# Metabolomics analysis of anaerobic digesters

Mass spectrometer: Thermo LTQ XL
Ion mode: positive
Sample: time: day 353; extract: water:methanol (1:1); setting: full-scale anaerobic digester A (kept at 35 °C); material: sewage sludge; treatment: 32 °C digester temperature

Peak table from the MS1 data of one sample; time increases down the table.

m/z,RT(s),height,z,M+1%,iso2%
377.181,36,2.2e4,-,-,-
275.258,36,1.9e4,-,-,-
371.255,36,1.7e4,-,-,-
322.186,36,1.6e4,-,-,-
289.273,36,1.4e4,-,-,-
436.400,36,1.4e4,-,-,-
305.159,36,1.2e4,-,-,-
80.993,36,1.2e4,-,-,-
355.282,36,1.1e4,-,-,-
227.128,36,1.1e4,-,-,-
104.992,36,1.1e4,-,-,-
281.247,36,1.1e4,-,-,-
449.382,36,1.0e4,-,-,-
429.297,36,9.7e3,-,-,-
323.258,36,9.1e3,-,-,-
568.566,36,8.7e3,-,-,-
450.415,36,8.4e3,-,-,-
393.286,36,8.0e3,-,-,-
350.326,37,2.6e5,1,13,-
319.284,37,1.2e5,1,14,-
308.170,37,6.4e4,-,-,-
422.383,37,3.6e4,-,-,-
291.143,37,3.5e4,-,-,-
151.096,37,3.5e4,-,-,-
480.425,37,2.8e4,-,-,-
540.534,37,1.4e4,-,-,-
494.441,37,1.2e4,-,-,-
322.295,37,1.1e4,-,-,-
315.195,37,9.3e3,-,-,-
526.518,37,9.1e3,-,-,-
295.226,37,8.6e3,-,-,-
281.211,37,7.8e3,-,-,-
415.211,38,3.6e5,1,20,-
336.311,38,1.6e5,1,12,-
466.410,38,9.0e4,1,23,-
408.368,38,7.7e4,1,20,-
377.326,38,6.6e4,1,27,-
473.264,38,3.0e4,-,-,-
308.279,38,2.3e4,-,-,-
453.398,38,1.8e4,-,-,-
259.180,38,1.3e4,-,-,-
311.240,38,9.2e3,-,-,-
267.196,38,8.6e3,-,-,-
432.238,39,3.9e5,1,18,3
357.311,39,1.4e5,1,20,-
524.451,39,4.7e4,1,36,-
228.232,39,2.0e4,-,-,-
453.167,39,2.0e4,1,45,-
293.105,39,1.9e4,-,-,-
291.253,39,1.7e4,-,-,-
291.216,39,1.5e4,-,-,-
249.206,39,1.5e4,-,-,-
235.154,39,1.4e4,-,-,-
233.174,39,1.3e4,-,-,-
538.467,39,1.2e4,-,-,-
474.249,39,1.2e4,-,-,-
394.352,40,9.9e4,1,22,-
425.136,40,4.3e4,1,19,-
445.233,40,4.1e4,1,25,-
216.159,40,4.1e4,-,-,-
366.285,40,1.8e4,-,-,-
570.545,40,1.8e4,1,58,-
640.536,40,1.7e4,-,-,-
209.153,40,1.6e4,-,-,-
118.086,40,1.3e4,-,-,-
369.170,40,1.2e4,-,-,-
268.227,40,8.6e3,-,-,-
120.966,40,8.5e3,-,-,-
380.337,41,1.2e5,1,24,-
363.311,41,6.8e4,1,11,-
352.306,41,2.1e4,-,-,-
424.326,41,1.6e4,-,-,-
335.279,41,1.2e4,-,-,-
366.322,41,1.0e4,-,-,-
105.042,41,9.5e3,-,-,-
245.988,41,9.0e3,-,-,-
401.266,41,8.8e3,-,-,-
258.243,42,3.2e5,1,11,-
452.394,42,6.9e4,-,-,-
228.196,42,6.5e4,-,-,-
237.102,42,2.4e4,-,-,-
582.492,42,2.3e4,1,32,-
152.959,42,1.6e4,-,-,-
298.274,42,1.5e4,-,-,-
291.144,42,1.2e4,-,-,-
305.268,42,1.1e4,-,-,-
120.055,42,9.2e3,-,-,-
510.435,43,6.7e4,1,22,-
568.477,43,3.7e4,1,26,-
482.368,43,2.4e4,-,-,-
626.520,43,2.1e4,-,-,-
214.180,43,1.5e4,-,-,-
253.162,43,1.4e4,-,-,-
279.217,43,1.2e4,-,-,-
276.196,43,1.1e4,-,-,-
133.027,43,1.0e4,-,-,-
317.247,43,8.9e3,-,-,-
64.015,44,3.3e5,-,-,-
207.159,44,7.1e4,-,-,-
244.227,44,3.2e4,-,-,-
295.120,44,2.5e4,-,-,-
598.451,44,2.3e4,-,-,-
243.170,44,2.3e4,-,-,-
287.058,44,2.1e4,-,-,-
656.494,44,2.0e4,1,40,-
224.186,44,1.9e4,-,-,-
333.206,44,1.1e4,-,-,-
424.363,45,2.2e5,1,19,-
164.110,45,1.2e5,-,-,-
438.379,45,8.4e4,1,30,-
231.159,45,2.6e4,-,-,-
249.169,45,1.5e4,-,-,-
191.127,45,1.5e4,-,-,-
115.075,45,1.4e4,-,-,-
288.118,45,8.2e3,-,-,-
490.352,46,1.0e5,1,31,-
286.238,46,4.8e4,-,-,-
382.280,46,3.4e4,-,-,-
396.332,46,3.4e4,-,-,-
324.238,46,3.2e4,-,-,-
445.293,46,1.3e4,-,-,-
227.164,46,1.3e4,-,-,-
714.536,46,1.2e4,-,-,-
149.022,46,9.7e3,-,-,-
266.196,46,8.8e3,-,-,-
64.015,46,2.7e5,-,-,-
288.253,46,2.4e5,-,-,-
502.373,46,7.2e4,1,33,-
554.462,46,4.5e4,1,26,-
612.504,46,4.0e4,-,-,-
159.043,46,3.0e4,-,-,-
540.411,46,2.7e4,-,-,-
111.066,46,2.5e4,-,-,-
498.363,46,2.4e4,-,-,-
440.322,46,2.2e4,-,-,-
172.133,46,1.6e4,-,-,-
670.547,46,1.5e4,-,-,-
289.201,46,8.3e3,-,-,-
144.982,47,2.4e5,-,-,-
468.389,47,1.6e5,-,-,-
482.405,47,1.3e5,1,19,-
496.420,47,8.3e4,1,22,-
146.980,47,7.4e4,-,-,-
656.531,47,3.4e4,-,-,-
142.016,47,2.9e4,-,-,-
273.167,47,2.5e4,-,-,-
672.489,47,1.4e4,-,-,-
297.242,48,1.7e5,-,-,-
512.415,48,1.7e5,1,26,-
309.227,48,1.5e5,-,-,-
193.143,48,1.4e5,-,-,-
500.379,48,1.1e5,-,-,-
442.337,48,1.0e5,1,17,-
549.416,48,1.0e5,-,-,-
526.431,48,8.9e4,-,-,-
616.463,48,8.6e4,1,29,-
540.446,48,7.2e4,-,-,-
384.296,48,7.2e4,-,-,-
558.421,48,6.6e4,-,-,-
367.269,48,6.6e4,-,-,-
546.400,48,6.0e4,-,-,-
636.478,48,4.8e4,-,-,-
598.488,48,4.7e4,1,36,-
590.425,48,4.7e4,-,-,-
642.515,48,4.5e4,-,-,-
491.373,48,4.4e4,-,-,-
674.506,48,4.4e4,-,-,-
299.259,48,4.1e4,-,-,-
326.254,48,3.2e4,-,-,-
269.211,48,2.9e4,-,-,-
279.231,48,2.6e4,-,-,-
557.411,48,2.3e4,-,-,-
268.098,48,2.2e4,-,-,-
556.441,49,1.4e5,-,-,-
644.495,49,1.3e5,-,-,-
614.483,49,9.2e4,-,-,-
688.520,49,8.0e4,-,-,-
570.457,49,7.9e4,-,-,-
732.548,49,7.7e4,-,-,-
324.070,49,7.5e4,-,-,-
584.473,49,5.6e4,-,-,-
284.222,49,4.8e4,-,-,-
628.499,49,4.8e4,-,-,-
790.589,49,4.4e4,-,-,-
295.211,49,4.2e4,-,-,-
356.264,49,3.5e4,-,-,-
463.343,49,3.4e4,-,-,-
458.332,49,3.3e4,-,-,-
114.091,49,2.9e4,-,-,-
308.096,49,2.7e4,-,-,-
244.190,49,2.4e4,-,-,-
66.149,49,2.2e4,-,-,-
289.162,49,2.0e4,-,-,-
472.348,49,1.8e4,-,-,-
528.394,49,1.7e4,-,-,-
331.209,49,1.7e4,-,-,-
246.206,49,1.5e4,-,-,-
378.321,49,1.3e4,-,-,-
194.631,49,1.3e4,-,-,-
256.263,50,5.8e4,-,-,-
